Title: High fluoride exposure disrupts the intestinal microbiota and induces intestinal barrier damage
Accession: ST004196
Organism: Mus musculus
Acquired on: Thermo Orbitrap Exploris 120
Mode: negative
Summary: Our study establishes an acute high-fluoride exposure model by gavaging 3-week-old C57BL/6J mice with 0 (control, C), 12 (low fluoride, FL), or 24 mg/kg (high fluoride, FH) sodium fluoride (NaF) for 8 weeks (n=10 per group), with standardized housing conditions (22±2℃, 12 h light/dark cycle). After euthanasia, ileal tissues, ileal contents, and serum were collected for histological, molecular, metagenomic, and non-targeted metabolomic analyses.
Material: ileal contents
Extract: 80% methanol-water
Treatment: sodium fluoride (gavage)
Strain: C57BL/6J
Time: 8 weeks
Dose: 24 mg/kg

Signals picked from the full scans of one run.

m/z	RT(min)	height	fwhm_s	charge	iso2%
263.0435	0.75	2.7e6	6	1	32
205.8393	0.75	2.0e6	3	-	-
209.8333	0.75	6.9e5	3	-	-
189.8576	0.76	7.9e5	12	-	-
119.9467	0.76	6.4e5	5	-	-
208.9846	0.76	6.2e5	5	-	-
102.9566	0.76	1.1e6	10	-	-
566.1564	0.76	8.1e5	6	-	-
104.9536	0.76	4.5e5	9	-	-
185.9935	0.76	4.2e5	4	-	-
290.8733	0.77	5.4e5	3	-	-
728.2084	0.77	4.9e5	5	1	-
187.8606	0.77	1.2e6	12	-	-
246.9773	0.77	6.0e5	7	-	-
769.1777	0.77	5.9e5	7	1	39
288.8762	0.77	4.9e5	3	-	-
128.0350	0.77	2.9e6	5	-	-
388.1168	0.77	4.3e5	11	-	-
329.0111	0.78	2.3e6	12	1	-
203.0201	0.78	4.3e5	8	-	-
607.1249	0.79	8.4e5	9	-	-
146.9827	0.79	8.1e5	3	-	-
779.2049	0.79	4.0e5	8	-	-
387.1133	0.80	2.4e6	11	-	-
213.8888	0.80	1.0e6	5	-	-
160.0611	0.80	7.8e5	4	-	-
157.0114	0.80	5.8e5	4	-	-
593.1925	0.80	1.1e6	4	1	9
215.8859	0.80	7.4e5	5	-	-
271.1029	0.80	6.8e5	4	-	-
431.1398	0.80	5.0e5	4	-	-
201.0377	0.80	4.8e5	2	-	-
755.2458	0.80	4.8e5	3	-	-
421.0272	0.81	9.6e5	8	-	-
461.1503	0.82	8.1e5	11	1	-
401.1290	0.82	1.6e6	11	-	-
341.1079	0.83	5.3e5	11	-	-
273.0722	0.83	4.6e5	9	-	-
287.9848	0.84	5.6e5	11	-	-
75.0086	0.84	1.9e6	4	-	-
